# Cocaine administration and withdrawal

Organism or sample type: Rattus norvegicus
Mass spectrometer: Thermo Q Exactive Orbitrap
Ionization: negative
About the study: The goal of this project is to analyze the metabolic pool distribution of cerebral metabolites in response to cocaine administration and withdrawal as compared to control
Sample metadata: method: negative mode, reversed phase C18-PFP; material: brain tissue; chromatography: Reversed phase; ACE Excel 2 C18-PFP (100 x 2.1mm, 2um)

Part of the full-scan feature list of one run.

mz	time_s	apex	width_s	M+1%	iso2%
237.0	33	7.4e3	3	-	-
422.2	33	6.7e3	2	30	-
404.2	33	6.1e3	2	35	10
205.0	33	3.3e4	2	9	-
191.0	33	1.2e4	2	15	-
303.1	34	1.3e4	3	-	-
579.0	34	8.8e3	3	-	-
386.6	34	6.5e3	2	-	-
153.1	35	6.2e3	4	-	-
319.1	35	2.8e4	3	-	-
461.0	35	1.1e4	4	-	-
236.1	35	8.1e3	2	-	-
569.3	35	6.9e3	2	-	-
85.1	36	2.9e4	3	-	-
528.7	36	2.9e4	3	-	-
464.0	36	2.6e4	4	-	-
213.1	36	8.6e3	2	-	-
602.7	36	6.7e3	2	-	-
390.1	36	3.4e4	3	-	-
538.6	36	2.8e4	2	-	-
569.8	36	2.2e4	2	-	-
552.7	36	2.0e4	2	-	-
231.0	36	1.9e4	3	-	-
660.1	36	1.8e4	2	-	-
294.9	36	1.8e4	3	-	-
593.8	36	1.7e4	2	37	-
424.9	36	1.5e4	2	-	-
684.3	36	1.3e4	1	-	-
552.0	36	1.1e4	2	-	-
862.8	36	8.1e3	4	-	-
880.3	36	6.9e3	1	-	-
163.0	36	6.4e3	3	-	-
487.2	36	5.8e3	2	-	-
442.9	36	5.8e3	3	-	-
629.6	36	3.1e4	2	-	-
605.7	36	2.8e4	2	-	-
593.0	36	2.2e4	2	-	-
229.0	36	2.0e4	3	-	-
327.0	36	1.8e4	3	-	-
484.7	36	1.1e4	2	-	-
727.5	36	1.1e4	2	-	-
961.0	36	7.3e3	2	-	-
531.0	36	6.0e3	3	-	-
734.6	36	5.8e3	2	-	-
691.8	36	5.7e3	2	-	-
387.0	37	4.4e4	3	25	20
355.8	37	4.0e4	2	-	-
433.7	37	2.2e4	2	-	-
574.8	37	2.1e4	2	-	-
230.0	37	1.7e4	2	-	-
318.1	37	1.6e4	2	-	-
714.7	37	1.4e4	1	-	-
527.9	37	1.1e4	2	-	-
812.9	37	1.1e4	2	-	-
517.9	37	6.6e3	2	-	-
910.6	37	6.4e3	2	-	-
157.0	37	3.4e4	2	-	-
241.1	37	3.3e4	2	-	-
426.7	37	2.7e4	3	-	-
518.9	37	2.6e4	3	-	-
475.9	37	2.5e4	6	-	-
591.7	37	2.1e4	2	-	-
406.0	37	2.1e4	2	-	-
633.9	37	1.6e4	2	-	-
190.0	37	1.6e4	3	-	-
421.0	37	1.5e4	2	-	-
561.9	37	1.1e4	1	-	-
919.9	37	5.8e3	1	56	-
286.9	37	4.2e4	2	-	-
159.0	37	4.0e4	2	-	-
193.1	37	3.5e4	2	-	-
160.1	37	3.1e4	2	-	-
470.0	37	2.5e4	2	-	-
220.0	37	2.0e4	2	-	-
154.1	37	1.7e4	2	-	-
281.1	37	1.4e4	3	-	-
656.8	37	1.2e4	2	-	-
254.0	37	8.3e3	3	-	-
257.2	38	2.9e4	3	-	-
207.1	38	2.0e4	2	-	-
232.0	38	1.7e4	1	-	-
427.2	38	9.3e3	2	-	-
191.1	38	7.9e3	3	-	-
176.1	38	6.3e3	1	-	-
204.1	38	2.6e4	2	-	-
364.1	38	1.7e4	1	-	-
271.1	39	3.5e4	2	-	-
292.0	39	2.9e4	2	-	-
217.1	39	2.5e4	5	-	-
355.0	39	2.5e4	3	-	-
237.1	39	1.8e4	3	-	-
253.1	39	1.5e4	5	-	-
249.0	39	1.1e4	1	-	-
228.9	39	4.3e4	2	-	-
360.9	39	4.2e4	2	37	-
224.0	39	3.9e4	3	-	-
388.9	39	3.7e4	2	-	-
383.0	39	3.6e4	3	-	-
606.2	39	3.5e4	2	-	-
314.0	39	3.3e4	4	-	-
273.0	39	3.2e4	2	-	-
230.0	39	3.2e4	2	-	-
513.8	39	3.0e4	2	-	-
646.0	39	2.7e4	3	-	-
566.9	39	2.6e4	3	47	-
820.0	39	2.5e4	4	-	-
266.2	39	2.4e4	2	-	-
551.3	39	2.3e4	3	-	-
576.9	39	2.1e4	4	-	-
412.9	39	2.0e4	5	-	-
479.9	39	2.0e4	3	-	-
295.9	39	2.0e4	4	-	-
651.9	39	2.0e4	4	-	-
454.9	39	1.9e4	3	-	-
589.7	39	1.8e4	5	-	-
517.0	39	1.8e4	4	-	-
795.1	39	1.7e4	5	-	-
453.9	39	1.7e4	4	-	-
801.7	39	1.6e4	2	-	-
609.0	39	1.6e4	4	-	-
828.8	39	1.6e4	2	-	-
657.0	39	1.5e4	3	-	-
519.8	39	1.4e4	3	-	-
526.9	39	1.4e4	3	-	-
439.8	39	1.4e4	3	-	-
409.0	39	1.4e4	2	-	-
629.0	39	1.2e4	3	-	-
812.8	39	1.2e4	4	-	-
984.8	39	1.2e4	4	-	-
610.8	39	1.0e4	4	-	-
172.0	39	4.0e4	2	-	-
183.0	39	3.9e4	2	-	-
284.1	39	3.8e4	3	-	-
448.9	39	3.7e4	2	-	-
351.9	39	3.6e4	2	-	-
189.0	39	3.6e4	2	-	-
805.8	39	3.4e4	3	-	-
288.9	39	3.3e4	2	-	-
201.0	39	3.1e4	5	-	-
272.0	39	3.1e4	3	-	-
329.9	39	3.1e4	2	-	-
643.9	39	3.0e4	2	46	-
445.1	39	3.0e4	3	-	-
788.9	39	2.9e4	3	-	-
205.0	39	2.8e4	1	-	-
619.7	39	2.8e4	2	50	-
836.9	39	2.7e4	3	-	-
309.9	39	2.7e4	4	-	-
398.9	39	2.7e4	3	-	-
200.3	39	2.6e4	3	-	-
529.2	39	2.6e4	3	-	-
576.0	39	2.6e4	3	-	-
691.7	39	2.6e4	2	-	-
319.9	39	2.6e4	3	-	-
702.9	39	2.5e4	3	-	-
482.7	39	2.5e4	2	-	-
406.9	39	2.5e4	2	-	-
431.4	39	2.5e4	3	-	-
473.9	39	2.5e4	3	-	-
862.3	39	2.4e4	3	-	-
889.7	39	2.4e4	2	-	-
573.7	39	2.4e4	4	-	-
481.0	39	2.3e4	3	-	-
456.8	39	2.3e4	3	-	-
486.7	39	2.3e4	3	-	-
866.8	39	2.3e4	2	-	-
377.0	39	2.3e4	2	-	-
804.3	39	2.3e4	2	73	-
672.7	39	2.3e4	2	-	-
853.7	39	2.2e4	3	-	-
357.0	39	2.2e4	2	-	-
954.8	39	2.2e4	3	-	-
626.9	39	2.2e4	3	-	-
512.9	39	2.2e4	2	-	-
564.7	39	2.1e4	2	-	-
670.7	39	2.0e4	2	-	-
586.7	39	2.0e4	3	-	-
694.7	39	2.0e4	4	-	-
144.1	39	2.0e4	4	-	-
826.6	39	2.0e4	3	-	-
992.8	39	1.9e4	3	-	-
579.7	39	1.9e4	3	-	-
417.0	39	1.9e4	4	-	-
783.7	39	1.9e4	2	-	-
713.8	39	1.9e4	4	-	-
594.8	39	1.9e4	2	-	-
563.8	39	1.9e4	5	-	-
790.3	39	1.9e4	2	-	-
545.8	39	1.8e4	4	-	-
474.8	39	1.8e4	2	-	-
686.8	39	1.8e4	3	-	-
622.9	39	1.8e4	3	-	-
566.1	39	1.8e4	4	-	-
554.8	39	1.8e4	3	-	-
947.8	39	1.8e4	3	-	-
877.2	39	1.7e4	3	-	-
502.8	39	1.7e4	2	-	-
617.9	39	1.6e4	2	-	-
501.7	39	1.6e4	4	-	-
535.0	39	1.6e4	3	-	-
